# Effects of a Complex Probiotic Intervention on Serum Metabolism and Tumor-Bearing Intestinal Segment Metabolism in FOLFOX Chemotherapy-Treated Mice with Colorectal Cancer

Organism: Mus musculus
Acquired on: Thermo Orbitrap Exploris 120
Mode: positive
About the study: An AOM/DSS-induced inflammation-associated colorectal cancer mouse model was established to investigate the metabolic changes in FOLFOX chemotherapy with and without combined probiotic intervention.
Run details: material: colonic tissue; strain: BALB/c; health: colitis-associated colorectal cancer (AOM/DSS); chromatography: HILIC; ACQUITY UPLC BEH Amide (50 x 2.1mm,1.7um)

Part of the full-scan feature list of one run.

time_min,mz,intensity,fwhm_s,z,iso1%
3.86,487.262,1.9e5,3,-,-
3.86,243.037,1.8e5,3,-,-
3.86,291.077,1.8e5,3,-,-
3.86,293.091,1.1e5,3,-,-
3.86,389.215,1.1e5,3,-,-
3.86,262.981,1.0e5,41,-,-
3.87,276.166,1.2e6,7,-,-
3.87,219.097,1.1e6,3,-,-
3.87,361.183,9.9e5,3,1,15
3.87,330.073,6.5e5,19,1,10
3.87,276.155,5.0e5,3,-,-
3.87,287.171,4.6e5,3,-,-
3.87,270.145,2.8e5,10,-,-
3.87,401.214,2.7e5,4,-,-
3.87,352.055,2.6e5,8,-,-
3.87,402.209,2.2e5,3,-,-
3.87,235.128,1.9e5,9,-,-
3.87,370.052,1.9e5,5,-,-
3.87,374.037,1.3e5,6,-,-
3.87,417.245,1.2e5,3,-,-
3.87,312.695,1.2e5,6,-,-
3.89,348.070,9.2e5,5,1,13
3.89,181.028,5.5e5,56,-,-
3.89,160.901,1.2e5,10,-,-
3.89,392.034,1.0e5,4,-,-
3.90,243.995,1.9e6,3,-,-
3.90,157.083,1.5e6,14,-,-
3.90,91.050,1.0e6,26,-,-
3.90,259.970,6.9e5,3,-,-
3.90,213.027,6.7e5,3,-,-
3.90,140.002,6.2e5,70,-,-
3.90,272.171,5.6e5,6,-,-
3.90,178.971,5.4e5,3,-,-
3.90,278.076,4.8e5,5,-,-
3.90,129.102,4.3e5,50,-,-
3.90,192.098,3.5e5,7,-,-
3.90,296.087,3.0e5,5,-,-
3.90,124.024,2.9e5,50,-,-
3.90,399.056,2.6e5,3,-,-
3.90,294.050,2.3e5,5,-,-
3.90,78.956,1.7e5,14,-,-
3.90,151.625,1.2e5,26,-,-
3.90,496.324,1.2e5,5,-,-
3.90,257.075,1.1e5,3,-,-
3.91,144.927,2.3e5,13,-,-
3.92,235.092,6.4e5,4,-,-
3.92,316.150,4.8e5,3,-,-
3.92,298.101,3.1e5,3,-,-
3.92,102.128,2.2e5,52,-,-
3.92,459.038,1.5e5,3,-,-
3.92,302.146,1.1e5,3,-,-
3.93,276.119,1.6e6,3,-,-
3.93,298.009,1.6e6,5,1,7
3.93,319.991,1.1e6,5,1,7
3.93,242.042,9.0e5,4,-,-
3.93,519.099,8.9e5,3,-,-
3.93,243.109,8.8e5,4,-,-
3.93,541.081,8.8e5,3,-,-
3.93,563.063,5.8e5,3,-,-
3.93,325.999,5.6e5,4,-,-
3.93,217.082,5.0e5,3,-,-
3.93,173.021,4.8e5,5,-,-
3.93,218.077,3.0e5,3,-,-
3.93,266.123,2.9e5,8,-,-
3.93,341.973,2.9e5,5,-,-
3.93,585.046,2.3e5,3,-,-
3.93,389.178,2.2e5,3,-,-
3.93,579.037,2.2e5,3,-,-
3.93,386.008,2.0e5,5,-,-
3.93,221.077,1.8e5,3,-,-
3.93,364.026,1.5e5,5,-,-
3.93,98.984,1.5e5,3,-,-
3.93,334.172,1.5e5,4,-,-
3.93,388.994,1.1e5,3,-,-
3.93,557.054,1.1e5,3,-,-
3.94,285.119,1.7e6,6,1,13
3.94,249.119,1.2e6,4,-,-
3.94,106.050,1.0e6,5,-,-
3.94,241.129,6.8e5,4,-,-
3.94,290.207,4.6e5,4,-,-
3.94,231.108,3.8e5,4,-,-
3.94,342.166,2.3e5,3,-,-
3.94,343.234,2.0e5,5,-,-
3.94,112.062,1.3e5,48,-,-
3.94,259.176,1.1e5,3,-,-
3.94,381.213,1.1e5,6,-,-
3.95,355.092,1.7e6,3,1,12
3.95,423.043,1.4e6,3,-,-
3.95,228.027,8.9e5,4,-,-
3.95,323.102,5.5e5,6,-,-
3.95,377.074,5.1e5,3,-,-
3.95,250.009,5.0e5,5,-,-
3.95,210.133,3.4e5,6,-,-
3.95,300.155,3.3e5,4,-,-
3.95,286.139,2.2e5,6,-,-
3.95,163.050,2.0e5,47,-,-
3.95,346.047,1.9e5,10,-,-
3.95,343.209,1.7e5,5,-,-
3.95,290.001,1.7e5,3,-,-
3.95,393.048,1.7e5,3,-,-
3.95,210.016,1.6e5,4,-,-
3.95,271.990,1.3e5,5,-,-
3.95,175.144,1.2e5,13,-,-
3.95,604.130,1.2e5,3,-,-
3.95,156.113,1.1e5,106,-,-
3.97,177.033,1.8e6,7,1,5
3.97,345.084,1.6e6,5,1,11
3.97,231.097,1.4e6,6,1,10
3.97,430.704,7.0e5,3,2,50
3.97,361.058,5.5e5,4,-,-
3.97,303.177,5.3e5,3,-,-
3.97,302.134,3.3e5,3,-,-
3.97,189.134,1.4e5,14,-,-
3.97,427.205,1.4e5,3,-,-
3.97,389.048,1.3e5,3,-,-
3.97,331.111,1.1e5,3,-,-
3.97,200.023,1.1e5,49,-,-
3.97,88.050,1.0e5,47,-,-
3.98,165.051,1.3e6,108,-,-
3.98,262.176,5.8e5,4,-,-
3.98,367.066,3.8e5,4,-,-
3.98,271.103,3.5e5,5,-,-
3.98,303.130,2.8e5,3,-,-
3.98,369.034,2.7e5,3,-,-
3.98,309.013,2.6e5,3,-,-
3.98,409.027,1.8e5,3,-,-
3.98,182.078,1.4e5,5,-,-
3.98,383.039,1.4e5,3,-,-
3.98,391.017,1.1e5,3,-,-
3.99,262.103,6.8e5,8,-,-
3.99,367.197,5.3e5,7,1,18
3.99,227.114,4.2e5,16,-,-
3.99,244.093,3.4e5,3,-,-
3.99,284.085,2.9e5,3,-,-
3.99,374.203,2.6e5,3,-,-
3.99,151.116,2.5e5,19,-,-
3.99,245.124,1.6e5,3,-,-
3.99,248.087,1.5e5,3,-,-
3.99,423.965,1.5e5,4,-,-
3.99,227.065,1.2e5,3,-,-
4.00,205.082,1.2e6,6,-,-
4.00,229.118,8.0e5,4,1,10
4.00,274.103,7.7e5,3,-,-
4.00,401.984,4.0e5,3,-,-
4.00,288.065,3.9e5,7,-,-
4.00,310.086,2.5e5,15,-,-
4.00,417.959,1.8e5,4,-,-
4.00,306.129,1.7e5,6,-,-
4.00,344.052,1.5e5,8,-,-
4.00,309.129,1.4e5,11,-,-
4.00,521.101,1.2e5,3,-,-
4.00,465.034,1.2e5,3,-,-
4.00,222.097,1.1e5,8,-,-
4.00,188.055,1.1e5,5,-,-
4.01,142.938,1.6e6,4,-,-
4.01,262.888,1.1e6,3,-,-
4.01,242.079,9.8e5,3,-,-
4.01,278.862,8.4e5,3,-,-
4.01,336.087,7.8e5,3,-,-
4.01,158.912,7.0e5,4,-,-
4.01,322.070,6.9e5,5,-,-
4.01,128.070,4.5e5,51,-,-
4.01,202.997,3.4e5,4,-,-
4.01,398.811,3.4e5,3,-,-
4.01,382.837,3.0e5,3,-,-
4.01,218.974,3.0e5,4,-,-
4.01,447.220,2.9e5,3,-,-
4.01,294.835,2.3e5,3,-,-
4.01,130.159,2.3e5,51,-,-
4.01,304.060,2.3e5,4,-,-
4.01,240.906,1.5e5,3,-,-
4.01,297.897,1.4e5,3,-,-
4.01,174.886,1.4e5,3,-,-
4.02,235.092,1.3e6,4,1,9
4.02,381.115,3.8e5,3,-,-
4.02,565.138,3.8e5,3,-,-
4.02,249.108,1.9e5,8,-,-
4.02,341.182,1.7e5,8,-,-
4.03,276.119,2.1e6,3,1,10
4.03,120.065,9.5e5,26,-,-
4.03,90.055,7.8e5,52,-,-
4.03,164.920,7.1e5,6,-,-
4.03,272.088,7.0e5,6,-,-
4.03,180.894,4.4e5,6,-,-
4.03,132.065,2.0e5,11,-,-
4.03,191.066,1.9e5,3,-,-
4.03,196.868,1.6e5,4,-,-
4.03,280.139,1.2e5,11,-,-
4.03,89.034,1.1e5,42,-,-
4.05,346.172,1.4e5,3,-,-
4.05,219.097,1.2e5,4,-,-
4.05,433.204,1.1e5,3,-,-
4.06,246.156,2.0e6,6,-,-
4.06,289.162,1.3e6,4,1,9
4.06,248.160,4.1e5,10,-,-
4.06,300.202,3.6e5,7,-,-
4.06,213.098,2.4e5,27,-,-
4.06,397.208,2.1e5,6,-,-
4.06,199.969,1.8e5,3,-,-
4.06,347.203,1.4e5,6,-,-
